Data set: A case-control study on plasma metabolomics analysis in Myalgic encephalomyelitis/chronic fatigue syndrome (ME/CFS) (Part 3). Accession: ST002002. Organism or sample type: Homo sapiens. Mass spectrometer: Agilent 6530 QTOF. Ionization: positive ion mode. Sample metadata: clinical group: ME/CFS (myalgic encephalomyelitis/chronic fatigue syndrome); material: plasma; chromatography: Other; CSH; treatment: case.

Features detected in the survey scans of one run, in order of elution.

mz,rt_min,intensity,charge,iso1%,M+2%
413.267,10.93,7.2e3,-,-,-
1274.163,10.93,5.4e3,1,38,-
724.697,10.93,4.3e3,1,53,-
230.141,10.93,3.5e3,-,-,-
924.752,10.93,3.2e3,-,-,-
647.577,10.93,2.6e3,-,-,-
667.619,10.93,2.3e3,-,-,-
494.408,10.93,2.6e3,-,-,-
198.861,10.93,2.6e3,-,-,-
738.712,10.94,9.7e3,1,53,24
302.145,10.94,5.0e3,-,-,-
368.270,10.94,3.8e3,-,-,-
711.683,10.94,3.0e3,-,-,-
778.602,10.94,3.0e3,-,-,-
694.645,10.94,2.7e3,-,-,-
550.632,10.95,4.1e3,-,-,-
710.682,10.95,3.7e3,-,-,-
863.791,10.95,3.7e3,-,-,-
839.788,10.95,3.2e3,-,-,-
752.727,10.96,9.7e3,1,61,20
1012.923,10.96,5.1e3,1,71,45
726.710,10.96,3.8e3,-,-,-
963.900,10.96,2.8e3,-,-,-
230.137,10.96,2.6e3,-,-,-
712.690,10.97,4.0e3,-,-,-
269.246,10.97,3.0e3,-,-,-
198.863,10.97,2.5e3,-,-,-
548.927,10.98,3.9e3,-,-,-
524.881,10.98,3.4e3,-,-,-
889.795,10.98,2.4e3,-,-,-
465.375,10.98,2.2e3,-,-,-
390.284,10.98,2.6e3,-,-,-
265.144,10.98,2.5e3,-,-,-
136.068,11.00,2.8e3,-,-,-
258.099,11.00,2.5e3,-,-,-
239.146,11.00,2.4e3,-,-,-
238.211,11.01,4.1e3,-,-,-
426.204,11.01,3.9e3,-,-,-
592.955,11.01,3.7e3,-,-,-
748.042,11.01,2.7e3,-,-,-
862.785,11.02,6.2e3,-,-,-
895.790,11.02,5.2e3,-,-,-
952.916,11.02,3.6e3,-,-,-
750.705,11.02,2.4e3,-,-,-
283.263,11.02,2.3e3,-,-,-
912.881,11.02,9.2e3,-,-,-
135.084,11.02,6.4e3,-,-,-
838.786,11.02,6.3e3,-,-,-
950.894,11.02,3.2e3,1,56,-
873.814,11.02,2.8e3,-,-,-
664.463,11.02,2.4e3,-,-,-
956.921,11.04,4.6e3,-,-,-
533.904,11.04,3.0e3,-,-,-
938.904,11.05,5.8e3,-,-,-
927.898,11.05,4.7e3,-,-,-
924.873,11.05,2.5e3,-,-,-
873.824,11.06,3.9e3,-,-,-
910.865,11.06,3.1e3,-,-,-
159.027,11.06,3.0e3,-,-,-
592.950,11.06,2.9e3,-,-,-
165.112,11.06,2.3e3,-,-,-
976.911,11.07,4.7e3,-,-,-
913.881,11.07,3.7e3,-,-,-
199.172,11.07,3.1e3,-,-,-
368.263,11.07,2.5e3,-,-,-
219.206,11.07,2.4e3,-,-,-
916.832,11.07,7.9e3,-,-,-
535.915,11.07,4.7e3,-,-,-
254.825,11.07,3.0e3,-,-,-
740.726,11.08,4.1e3,1,70,-
850.771,11.08,3.2e3,-,-,-
508.861,11.08,2.5e3,-,-,-
683.649,11.08,2.4e3,-,-,-
545.931,11.08,2.4e3,-,-,-
393.292,11.08,2.3e3,-,-,-
230.137,11.09,3.0e3,-,-,-
712.693,11.09,2.9e3,-,-,-
138.126,11.10,5.2e3,-,-,-
134.101,11.10,3.0e3,-,-,-
258.101,11.10,2.3e3,-,-,-
726.709,11.11,5.0e3,1,53,22
300.145,11.11,4.8e3,-,-,-
388.270,11.11,2.3e3,-,-,-
195.123,11.12,4.4e3,-,-,-
275.275,11.12,2.8e3,-,-,-
656.632,11.13,2.4e3,-,-,-
254.241,11.14,3.9e3,-,-,-
440.220,11.15,3.7e3,-,-,-
338.091,11.16,5.0e3,-,-,-
352.107,11.16,2.9e3,-,-,-
209.238,11.16,2.2e3,-,-,-
165.111,11.17,2.6e3,-,-,-
242.224,11.17,6.2e3,-,-,-
560.951,11.17,2.5e3,-,-,-
242.122,11.18,3.5e3,-,-,-
323.200,11.18,2.3e3,-,-,-
440.216,11.19,4.7e3,-,-,-
592.948,11.19,3.3e3,-,-,-
281.167,11.19,2.6e3,-,-,-
195.121,11.20,4.1e3,-,-,-
230.141,11.20,2.9e3,-,-,-
258.097,11.20,2.7e3,-,-,-
200.074,11.20,2.7e3,-,-,-
545.934,11.20,2.7e3,-,-,-
895.847,11.20,2.6e3,1,42,-
536.912,11.20,2.3e3,-,-,-
854.807,11.22,5.8e3,-,-,-
938.897,11.22,3.3e3,-,-,-
269.252,11.22,2.8e3,-,-,-
925.764,11.22,2.4e3,-,-,-
924.885,11.22,5.4e3,-,-,-
951.902,11.22,4.4e3,-,-,-
188.055,11.23,4.7e3,-,-,-
136.065,11.23,3.4e3,-,-,-
935.876,11.24,8.7e3,-,-,-
947.880,11.24,6.5e3,-,-,-
908.855,11.24,6.2e3,-,-,-
300.286,11.24,4.2e3,-,-,-
1015.946,11.24,4.1e3,-,-,-
450.357,11.24,2.8e3,-,-,-
978.920,11.24,2.5e3,-,-,-
134.100,11.24,2.4e3,-,-,-
1000.924,11.25,9.2e3,1,70,-
857.756,11.25,3.1e3,-,-,-
894.846,11.25,3.1e3,-,-,-
550.630,11.25,3.1e3,-,-,-
958.867,11.25,2.9e3,-,-,-
521.894,11.25,2.7e3,-,-,-
205.186,11.25,2.3e3,-,-,-
899.752,11.26,2.5e3,-,-,-
961.895,11.27,8.3e3,-,-,-
159.028,11.27,2.3e3,-,-,-
977.917,11.27,4.5e3,-,-,-
957.859,11.27,3.9e3,-,-,-
230.137,11.27,2.8e3,-,-,-
987.906,11.27,2.3e3,-,-,-
1014.941,11.28,5.3e3,-,-,-
956.867,11.28,3.0e3,-,-,-
508.863,11.29,3.2e3,-,-,-
707.670,11.29,2.7e3,-,-,-
167.152,11.29,2.2e3,-,-,-
268.258,11.29,2.2e3,-,-,-
592.954,11.30,3.9e3,-,-,-
440.219,11.30,3.9e3,-,-,-
560.946,11.30,3.0e3,-,-,-
393.292,11.30,2.8e3,-,-,-
258.103,11.30,2.5e3,-,-,-
238.210,11.31,4.4e3,-,-,-
778.594,11.31,2.5e3,-,-,-
275.276,11.31,2.3e3,-,-,-
187.060,11.32,6.7e3,-,-,-
150.030,11.32,3.1e3,-,-,-
258.819,11.32,2.5e3,-,-,-
607.976,11.32,2.3e3,-,-,-
255.236,11.32,7.7e3,-,-,-
381.283,11.32,3.8e3,-,-,-
766.736,11.32,2.6e3,-,-,-
697.659,11.32,2.5e3,-,-,-
228.106,11.34,4.2e3,-,-,-
465.375,11.34,2.4e3,-,-,-
338.237,11.34,2.3e3,-,-,-
795.771,11.34,2.3e3,-,-,-
194.119,11.35,3.5e3,-,-,-
303.309,11.35,3.1e3,-,-,-
751.703,11.35,3.0e3,-,-,-
323.194,11.35,2.9e3,-,-,-
743.605,11.35,2.4e3,-,-,-
778.740,11.36,8.6e3,1,66,28
695.145,11.36,5.4e3,-,-,-
933.876,11.36,3.7e3,-,-,-
712.694,11.36,3.6e3,1,42,-
764.724,11.37,9.2e3,-,-,-
749.693,11.37,8.2e3,1,73,-
754.740,11.37,6.5e3,1,59,-
740.725,11.37,6.4e3,1,61,-
728.637,11.37,4.2e3,1,40,-
258.095,11.37,3.6e3,-,-,-
726.706,11.37,3.2e3,-,-,-
242.119,11.37,3.0e3,-,-,-
536.910,11.37,2.9e3,-,-,-
140.903,11.37,2.8e3,-,-,-
205.184,11.37,2.5e3,-,-,-
323.198,11.37,2.3e3,-,-,-
126.110,11.37,2.3e3,-,-,-
302.146,11.37,4.0e3,-,-,-
670.645,11.37,3.2e3,1,57,-
727.646,11.38,6.3e3,1,47,27
836.808,11.38,2.3e3,-,-,-
765.726,11.39,5.4e3,-,-,-
920.876,11.39,2.5e3,-,-,-
892.829,11.40,5.4e3,1,70,-
918.850,11.40,2.9e3,-,-,-
837.808,11.40,2.6e3,-,-,-
752.560,11.40,2.3e3,-,-,-
919.848,11.41,3.3e3,-,-,-
194.117,11.41,2.9e3,-,-,-
866.817,11.41,2.5e3,-,-,-
863.817,11.41,2.3e3,-,-,-
852.805,11.42,2.5e3,-,-,-
195.122,11.42,4.4e3,-,-,-
